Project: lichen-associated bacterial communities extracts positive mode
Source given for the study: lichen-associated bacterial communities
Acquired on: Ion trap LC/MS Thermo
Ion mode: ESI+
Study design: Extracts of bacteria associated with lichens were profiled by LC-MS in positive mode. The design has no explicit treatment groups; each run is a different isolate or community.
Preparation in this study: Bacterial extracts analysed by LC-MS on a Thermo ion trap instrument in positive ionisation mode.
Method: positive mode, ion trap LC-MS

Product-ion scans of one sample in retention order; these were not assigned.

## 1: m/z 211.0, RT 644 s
[70.0:27]
[83.0:8]
[86.0:25]
[126.9:20]
[138.2:9]
[154.8:18]
[175.0:8]
[183.0:84]
[192.9:100]
[194.1:18]

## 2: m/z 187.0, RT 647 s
[114.7:18]
[128.7:51]
[135.8:25]
[146.8:14]
[154.8:14]
[158.8:13]
[163.7:62]
[169.2:35]
[172.6:27]
[181.5:100]

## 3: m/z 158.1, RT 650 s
[88.9:15]
[106.8:45]
[111.9:15]
[114.7:31]
[124.6:100]
[127.2:14]
[129.0:34]
[129.9:18]
[146.1:16]
[147.7:16]

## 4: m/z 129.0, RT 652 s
[71.9:3]
[82.2:12]
[84.1:4]
[96.0:12]
[98.8:5]
[100.3:20]
[101.0:61]
[106.1:2]
[110.8:100]

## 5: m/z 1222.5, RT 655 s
[687.2:7]
[878.1:36]
[879.1:12]
[889.5:21]
[890.2:21]
[966.1:10]
[978.1:24]
[990.0:65]
[1090.0:100]
[1091.0:40]

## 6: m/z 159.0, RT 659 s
[88.8:28]
[96.7:17]
[106.7:53]
[114.8:19]
[124.6:100]
[128.8:80]
[130.0:15]
[130.9:54]
[139.9:17]
[146.6:35]

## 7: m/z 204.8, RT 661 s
[94.1:68]
[146.0:29]
[162.1:68]
[163.0:30]
[177.0:100]
[178.8:39]
[186.0:32]
[187.0:67]
[189.3:28]
[190.3:46]

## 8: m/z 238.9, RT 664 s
[89.0:17]
[124.9:7]
[132.1:11]
[133.0:100]
[176.9:34]
[178.0:5]
[195.0:5]
[205.9:5]
[209.5:6]
[220.9:19]

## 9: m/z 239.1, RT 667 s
[88.9:28]
[132.9:100]
[150.9:12]
[162.0:12]
[176.9:29]
[178.1:14]
[195.0:12]
[215.1:9]
[220.8:18]
[238.9:18]

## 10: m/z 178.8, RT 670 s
[120.1:31]
[133.2:35]
[135.0:27]
[136.1:33]
[137.6:20]
[151.2:100]
[155.6:64]
[160.3:58]
[161.2:36]
[179.0:99]

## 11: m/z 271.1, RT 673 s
[81.1:31]
[99.0:22]
[139.0:24]
[145.2:25]
[178.1:22]
[219.3:32]
[236.0:29]
[247.8:38]
[253.2:62]
[270.9:100]

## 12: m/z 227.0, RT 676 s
[85.9:34]
[100.1:20]
[140.9:8]
[142.7:12]
[152.9:10]
[181.0:16]
[182.1:10]
[199.1:30]
[208.5:20]
[209.1:100]

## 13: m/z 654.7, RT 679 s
[410.4:42]
[486.3:47]
[488.0:46]
[489.0:37]
[498.7:94]
[509.7:59]
[520.0:65]
[525.0:53]
[565.6:52]
[637.1:100]

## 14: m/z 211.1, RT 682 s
[70.0:23]
[86.0:32]
[127.0:25]
[140.9:93]
[154.9:22]
[168.4:71]
[169.0:39]
[183.0:100]
[193.0:95]
[194.1:26]

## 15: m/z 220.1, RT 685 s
[135.5:11]
[136.2:100]
[137.1:6]
[150.1:2]
[189.6:3]
[192.8:3]
[202.4:6]
[203.1:30]
[204.0:6]
[205.2:4]

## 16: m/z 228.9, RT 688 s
[71.0:4]
[82.8:3]
[110.6:3]
[128.7:42]
[140.8:10]
[146.9:52]
[192.9:18]
[210.0:3]
[210.9:100]
[229.0:3]

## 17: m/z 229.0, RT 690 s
[82.8:5]
[100.8:5]
[110.9:3]
[128.8:48]
[140.9:9]
[146.7:67]
[193.0:15]
[210.1:9]
[210.9:100]
[226.7:3]

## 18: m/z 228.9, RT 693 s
[100.9:6]
[110.8:5]
[128.8:50]
[140.8:11]
[146.8:62]
[186.9:4]
[193.0:8]
[199.9:4]
[210.2:31]
[210.9:100]

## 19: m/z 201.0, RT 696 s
[85.8:3]
[110.9:17]
[128.2:18]
[128.8:100]
[146.8:27]
[155.9:3]
[173.0:39]
[181.9:3]
[182.9:50]
[186.9:3]

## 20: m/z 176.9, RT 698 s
[92.8:3]
[130.2:6]
[135.0:6]
[149.0:4]
[152.9:2]
[158.2:5]
[158.9:100]
[170.9:6]
[176.9:45]

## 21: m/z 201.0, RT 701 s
[100.8:6]
[110.9:15]
[128.1:14]
[128.8:100]
[146.8:29]
[159.3:4]
[169.0:2]
[173.0:12]
[176.6:2]
[182.9:41]

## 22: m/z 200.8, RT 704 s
[100.6:8]
[110.8:16]
[128.8:100]
[131.0:4]
[142.0:5]
[146.7:18]
[158.9:6]
[173.2:6]
[176.3:14]
[183.0:40]

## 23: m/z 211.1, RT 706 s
[69.9:11]
[85.9:8]
[128.9:3]
[155.0:3]
[165.0:3]
[172.6:3]
[183.0:21]
[192.2:5]
[193.1:41]
[194.0:100]

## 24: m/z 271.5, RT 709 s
[135.2:40]
[144.8:41]
[201.0:33]
[213.2:29]
[218.9:60]
[248.5:62]
[253.1:100]
[254.0:40]
[256.8:30]
[263.7:32]

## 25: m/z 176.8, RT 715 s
[106.8:6]
[118.7:5]
[130.2:6]
[134.4:13]
[147.9:8]
[149.1:5]
[157.9:24]
[158.9:100]
[176.4:27]
[177.1:47]

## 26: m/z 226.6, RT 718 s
[85.8:4]
[100.1:7]
[135.6:5]
[169.5:6]
[176.9:5]
[185.1:6]
[198.0:16]
[199.0:21]
[202.8:8]
[209.0:100]

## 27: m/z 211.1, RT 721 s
[70.0:18]
[86.0:31]
[126.8:16]
[140.9:10]
[155.1:11]
[168.8:22]
[175.1:7]
[183.1:63]
[193.1:100]
[194.0:85]

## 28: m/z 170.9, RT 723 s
[71.3:7]
[71.9:42]
[88.9:7]
[97.9:5]
[110.8:4]
[125.3:5]
[125.9:51]
[142.2:4]
[142.9:100]
[153.2:5]

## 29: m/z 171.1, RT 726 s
[70.8:3]
[72.0:55]
[88.9:4]
[97.9:9]
[114.1:7]
[126.0:73]
[140.3:4]
[142.9:100]
[151.6:3]
[153.3:4]

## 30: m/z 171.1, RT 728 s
[72.0:66]
[88.9:7]
[98.0:4]
[114.4:5]
[125.3:19]
[125.9:99]
[142.3:8]
[143.0:100]
[147.6:5]
[156.2:3]

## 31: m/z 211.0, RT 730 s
[69.9:41]
[85.9:36]
[138.2:9]
[154.9:11]
[165.5:13]
[182.3:16]
[183.1:100]
[192.2:35]
[193.0:68]
[194.1:62]

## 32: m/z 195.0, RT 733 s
[58.0:23]
[134.9:93]
[136.9:7]
[138.0:100]
[153.1:10]
[167.1:16]
[176.0:7]
[177.1:13]
[180.8:7]
[195.0:19]

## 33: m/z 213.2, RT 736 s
[71.0:4]
[126.0:3]
[157.9:6]
[168.1:10]
[184.1:6]
[185.2:81]
[186.1:15]
[189.1:2]
[195.0:7]
[213.1:100]

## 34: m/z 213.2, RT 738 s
[114.1:2]
[157.9:8]
[168.2:3]
[183.2:6]
[184.3:2]
[185.1:80]
[186.3:10]
[195.1:11]
[198.1:2]
[213.1:100]

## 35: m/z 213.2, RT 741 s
[144.2:2]
[157.9:6]
[168.2:2]
[170.2:3]
[183.2:2]
[185.2:80]
[186.4:8]
[195.1:8]
[196.2:4]
[213.1:100]

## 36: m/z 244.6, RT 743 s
[101.8:28]
[120.1:87]
[131.0:46]
[170.7:34]
[181.1:38]
[215.7:25]
[216.9:47]
[226.6:100]
[227.2:86]
[244.3:33]

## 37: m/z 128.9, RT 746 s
[43.9:4]
[68.4:13]
[82.2:4]
[89.0:16]
[100.6:17]
[110.8:100]
[112.1:3]

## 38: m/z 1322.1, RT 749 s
[443.1:16]
[666.1:15]
[977.8:26]
[990.3:20]
[1077.9:20]
[1090.1:62]
[1090.9:25]
[1170.1:23]
[1190.0:100]
[1190.9:17]

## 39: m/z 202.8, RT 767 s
[110.8:27]
[128.7:100]
[129.8:83]
[145.1:29]
[147.0:32]
[147.9:36]
[172.9:33]
[183.7:91]
[185.0:52]
[203.0:56]

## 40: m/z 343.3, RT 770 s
[222.4:40]
[227.0:61]
[244.6:42]
[286.0:57]
[292.5:45]
[302.5:46]
[319.3:52]
[326.2:100]
[328.3:53]
[339.8:81]

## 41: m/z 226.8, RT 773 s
[86.0:12]
[99.9:11]
[158.7:11]
[170.8:13]
[180.9:11]
[191.0:8]
[198.0:17]
[199.1:23]
[202.6:9]
[209.1:100]

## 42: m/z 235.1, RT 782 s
[114.1:2]
[116.6:3]
[120.0:10]
[162.1:11]
[171.6:3]
[179.2:7]
[188.9:24]
[190.0:8]
[207.0:100]
[217.0:12]

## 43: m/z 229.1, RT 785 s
[70.8:5]
[111.0:8]
[127.7:6]
[128.8:86]
[140.9:10]
[146.7:56]
[192.8:31]
[210.3:35]
[211.0:100]
[220.4:4]

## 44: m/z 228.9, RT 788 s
[100.7:6]
[110.9:8]
[128.8:46]
[140.9:10]
[146.1:9]
[146.8:70]
[192.9:8]
[210.8:100]
[214.5:7]
[228.8:4]

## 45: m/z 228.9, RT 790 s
[101.0:7]
[128.8:46]
[130.6:6]
[140.7:16]
[146.2:12]
[146.8:66]
[192.2:5]
[193.0:10]
[210.8:100]
[211.9:6]

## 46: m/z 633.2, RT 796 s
[447.0:26]
[564.6:25]
[574.2:26]
[586.7:50]
[588.9:42]
[592.1:100]
[616.0:25]
[619.8:36]
[620.6:23]
[625.8:21]

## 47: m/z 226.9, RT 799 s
[86.0:59]
[136.0:8]
[143.0:5]
[153.1:6]
[170.8:9]
[180.9:13]
[182.0:40]
[199.0:100]
[209.1:21]
[210.1:31]

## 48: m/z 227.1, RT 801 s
[67.9:8]
[85.9:86]
[135.9:15]
[141.8:9]
[153.0:20]
[170.9:14]
[182.1:45]
[199.1:100]
[209.0:9]
[210.1:46]

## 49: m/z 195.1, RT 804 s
[70.0:100]
[98.0:7]
[135.0:4]
[138.0:13]
[138.8:6]
[166.5:10]
[176.1:4]
[189.4:3]

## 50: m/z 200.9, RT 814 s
[101.0:4]
[110.9:13]
[127.9:4]
[128.8:100]
[137.0:2]
[144.9:3]
[146.8:34]
[173.1:2]
[176.2:3]
[182.8:29]

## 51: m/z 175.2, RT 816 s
[68.8:15]
[129.9:61]
[131.9:27]
[146.2:28]
[147.2:17]
[148.1:22]
[156.9:54]
[158.2:25]
[161.0:36]
[171.9:100]

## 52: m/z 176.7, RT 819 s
[119.1:11]
[121.0:5]
[130.2:14]
[132.2:3]
[135.0:5]
[147.9:17]
[149.0:4]
[158.8:100]
[165.0:15]
[176.8:87]

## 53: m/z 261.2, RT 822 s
[136.0:100]
[137.0:15]
[147.1:13]
[154.9:18]
[197.0:9]
[216.8:12]
[218.8:7]
[232.3:7]
[233.0:79]
[260.8:7]

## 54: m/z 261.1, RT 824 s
[120.1:3]
[136.0:100]
[147.0:15]
[154.9:15]
[163.9:2]
[204.5:3]
[216.0:8]
[233.0:71]
[243.1:3]

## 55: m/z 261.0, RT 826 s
[136.0:100]
[146.9:13]
[154.9:13]
[172.9:3]
[174.7:4]
[187.8:3]
[188.5:4]
[232.2:5]
[233.0:60]
[242.3:3]

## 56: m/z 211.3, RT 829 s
[70.0:50]
[85.9:19]
[127.2:14]
[138.2:9]
[155.0:7]
[182.4:12]
[183.1:100]
[193.0:68]
[194.1:51]
[210.9:9]

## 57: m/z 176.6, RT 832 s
[82.9:15]
[121.3:20]
[130.1:76]
[132.1:30]
[148.0:50]
[149.1:51]
[158.0:69]
[159.0:100]
[166.7:27]
[176.4:87]

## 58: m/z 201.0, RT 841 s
[101.0:8]
[110.8:20]
[127.7:6]
[128.8:100]
[146.6:22]
[153.0:4]
[157.0:2]
[182.9:37]

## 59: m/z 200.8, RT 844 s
[101.0:5]
[110.9:19]
[127.2:3]
[128.7:100]
[146.8:23]
[153.8:4]
[158.9:4]
[176.3:3]
[182.9:38]
[200.5:5]

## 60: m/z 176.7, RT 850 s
[93.1:8]
[130.0:11]
[130.7:10]
[132.9:12]
[134.7:23]
[144.0:15]
[148.1:14]
[157.9:68]
[158.9:100]
[176.8:91]

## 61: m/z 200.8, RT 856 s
[101.1:5]
[110.9:15]
[128.8:100]
[146.2:9]
[146.9:7]
[158.8:9]
[172.0:3]
[176.5:17]
[182.9:37]
[196.1:3]

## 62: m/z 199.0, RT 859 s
[73.8:57]
[98.8:49]
[107.7:29]
[114.1:64]
[116.1:47]
[154.0:30]
[156.8:38]
[174.9:24]
[180.2:40]
[180.9:100]

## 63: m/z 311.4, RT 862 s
[180.0:51]
[236.8:66]
[261.3:49]
[279.0:59]
[282.3:35]
[283.2:35]
[284.3:31]
[287.7:75]
[293.1:100]
[298.7:27]

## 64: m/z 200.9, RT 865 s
[110.8:17]
[127.9:10]
[128.8:100]
[144.2:4]
[146.7:25]
[157.2:3]
[172.1:3]
[172.9:4]
[181.7:3]
[183.0:27]

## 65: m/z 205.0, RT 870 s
[120.1:41]
[131.0:3]
[132.0:9]
[148.8:2]
[159.8:14]
[176.9:100]

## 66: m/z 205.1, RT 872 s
[120.1:36]
[132.0:9]
[147.7:5]
[160.0:15]
[175.7:4]
[176.9:100]

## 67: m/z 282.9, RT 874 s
[170.8:14]
[221.1:21]
[237.0:19]
[239.2:28]
[260.1:30]
[262.1:31]
[265.0:100]
[267.8:42]
[277.4:22]
[282.7:70]

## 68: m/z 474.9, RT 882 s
[249.0:41]
[289.5:30]
[301.9:16]
[304.1:9]
[362.0:13]
[370.7:9]
[373.9:19]
[384.1:12]
[473.0:59]
[475.0:100]

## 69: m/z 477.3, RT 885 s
[268.9:38]
[376.2:11]
[382.0:7]
[409.1:6]
[431.3:15]
[432.2:15]
[449.1:22]
[459.2:56]
[460.1:16]
[477.1:100]

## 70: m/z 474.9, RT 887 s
[249.0:30]
[287.7:13]
[289.9:11]
[301.9:8]
[323.4:11]
[392.1:8]
[446.3:9]
[458.8:8]
[460.4:14]
[475.0:100]

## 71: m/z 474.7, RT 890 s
[300.5:52]
[301.7:33]
[318.5:51]
[362.2:28]
[418.6:27]
[430.7:46]
[437.8:32]
[470.9:27]
[471.5:45]
[474.8:100]

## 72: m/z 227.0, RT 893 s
[68.2:5]
[86.0:47]
[152.9:15]
[179.9:6]
[181.0:100]
[191.8:4]
[197.8:4]
[199.0:35]
[208.9:33]
[210.1:3]

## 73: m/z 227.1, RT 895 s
[67.7:10]
[70.1:4]
[85.0:5]
[86.0:70]
[152.9:21]
[170.4:6]
[180.2:3]
[180.9:100]
[198.9:68]
[209.0:56]

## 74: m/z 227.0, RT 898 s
[68.0:6]
[85.9:76]
[142.6:4]
[153.0:23]
[170.6:5]
[180.9:100]
[182.1:7]
[199.0:73]
[208.9:31]
[210.1:7]

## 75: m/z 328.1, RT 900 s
[299.0:46]
[299.7:21]
[300.5:46]
[301.6:19]
[304.8:100]
[314.0:9]
[315.9:12]
[321.8:11]
[323.7:24]
[327.9:35]

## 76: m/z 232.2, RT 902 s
[86.0:35]
[119.2:16]
[146.0:27]
[147.0:19]
[163.3:31]
[172.1:13]
[173.2:18]
[184.7:13]
[203.0:100]
[217.9:19]

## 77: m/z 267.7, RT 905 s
[141.3:19]
[160.9:26]
[182.9:18]
[209.4:18]
[223.2:24]
[241.8:48]
[248.7:100]
[249.8:29]
[262.8:54]
[264.0:74]

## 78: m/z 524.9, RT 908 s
[331.8:100]
[333.2:88]
[348.9:54]
[398.4:65]
[488.6:40]
[491.9:43]
[493.0:51]
[500.4:66]
[513.8:94]
[524.6:47]

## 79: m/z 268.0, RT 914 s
[120.2:33]
[174.4:12]
[181.8:10]
[222.9:20]
[224.4:25]
[226.8:12]
[229.6:12]
[248.9:100]
[249.8:17]
[266.3:16]

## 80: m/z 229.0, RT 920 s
[85.9:46]
[87.0:46]
[140.8:12]
[142.6:11]
[153.9:14]
[182.1:12]
[199.0:14]
[200.0:100]
[210.0:13]
[211.0:17]

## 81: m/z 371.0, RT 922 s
[128.8:10]
[240.5:16]
[244.1:30]
[254.9:46]
[259.3:14]
[336.0:22]
[337.1:49]
[352.3:15]
[353.3:21]
[354.1:100]

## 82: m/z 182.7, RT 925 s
[128.9:16]
[141.2:9]
[150.9:8]
[154.1:17]
[155.0:7]
[158.8:28]
[159.6:100]
[164.3:8]
[165.2:22]
[167.8:8]

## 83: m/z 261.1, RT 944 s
[86.0:24]
[118.9:3]
[120.0:77]
[170.0:3]
[184.9:5]
[187.0:23]
[215.0:100]
[232.9:62]
[242.2:5]
[243.0:22]

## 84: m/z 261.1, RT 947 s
[86.0:25]
[120.1:70]
[170.1:3]
[187.0:29]
[215.0:100]
[215.9:4]
[232.2:8]
[233.0:56]
[243.0:31]
[244.1:3]

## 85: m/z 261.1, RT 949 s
[86.0:28]
[120.1:72]
[187.0:16]
[213.0:3]
[214.0:6]
[214.9:100]
[216.0:7]
[232.9:52]
[234.0:4]
[242.9:34]

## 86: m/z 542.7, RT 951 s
[251.0:22]
[299.6:61]
[317.5:100]
[361.7:49]
[365.7:33]
[471.1:27]
[485.7:64]
[499.2:41]
[533.9:40]
[542.7:49]

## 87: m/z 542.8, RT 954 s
[179.2:39]
[299.9:27]
[302.3:28]
[316.4:66]
[317.1:100]
[355.9:25]
[455.1:40]
[487.0:27]
[515.0:37]
[541.0:51]

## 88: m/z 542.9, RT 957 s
[283.0:77]
[299.2:32]
[316.2:25]
[322.1:29]
[332.9:41]
[358.2:39]
[429.1:34]
[484.0:100]
[520.3:25]
[525.2:61]

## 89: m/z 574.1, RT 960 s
[257.1:36]
[269.9:29]
[285.8:31]
[301.9:53]
[314.0:52]
[331.6:28]
[482.5:42]
[483.1:100]
[531.1:47]
[557.0:57]

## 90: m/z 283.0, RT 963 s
[213.9:39]
[247.3:76]
[251.7:39]
[255.3:53]
[264.3:100]
[265.3:94]
[271.7:40]
[273.7:40]
[279.8:67]
[282.7:58]

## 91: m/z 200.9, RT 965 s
[110.2:5]
[110.9:20]
[126.9:4]
[128.2:17]
[128.8:100]
[146.6:35]
[158.7:4]
[164.9:6]
[176.6:4]
[182.9:42]

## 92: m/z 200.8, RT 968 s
[101.0:4]
[102.8:3]
[110.8:10]
[127.5:6]
[128.2:6]
[128.8:100]
[146.8:25]
[158.7:18]
[176.4:24]
[182.9:38]

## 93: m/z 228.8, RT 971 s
[110.6:10]
[128.7:51]
[146.7:87]
[193.0:24]
[199.5:18]
[200.2:19]
[204.7:12]
[210.2:32]
[210.9:100]
[228.7:23]

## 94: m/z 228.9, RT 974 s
[86.0:29]
[128.7:63]
[140.9:12]
[146.8:100]
[154.1:12]
[193.0:28]
[200.1:22]
[209.6:19]
[210.2:47]
[210.9:74]

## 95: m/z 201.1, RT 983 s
[101.2:6]
[110.8:21]
[125.7:4]
[128.0:15]
[128.8:100]
[146.8:13]
[158.4:5]
[177.6:4]
[183.0:33]
[200.9:6]

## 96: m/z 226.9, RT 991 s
[86.0:74]
[114.0:14]
[136.1:7]
[152.9:22]
[170.9:17]
[181.0:42]
[183.0:9]
[198.2:8]
[199.0:100]
[209.0:81]

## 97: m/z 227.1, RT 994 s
[86.0:100]
[114.1:16]
[136.0:12]
[143.0:11]
[152.8:19]
[180.9:35]
[183.2:10]
[197.8:9]
[199.1:79]
[209.1:92]

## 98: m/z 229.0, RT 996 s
[128.7:57]
[140.8:11]
[146.8:71]
[182.2:12]
[193.0:17]
[200.1:11]
[209.1:8]
[210.2:27]
[211.0:100]
[229.0:17]

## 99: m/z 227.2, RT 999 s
[85.9:78]
[99.8:29]
[152.9:14]
[154.0:13]
[181.0:63]
[184.2:7]
[198.0:7]
[199.0:100]
[209.0:81]
[210.0:20]

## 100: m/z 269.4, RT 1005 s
[185.3:32]
[195.1:28]
[223.6:25]
[229.0:33]
[232.9:42]
[241.5:47]
[251.0:100]
[252.0:31]
[253.1:38]
[264.5:25]
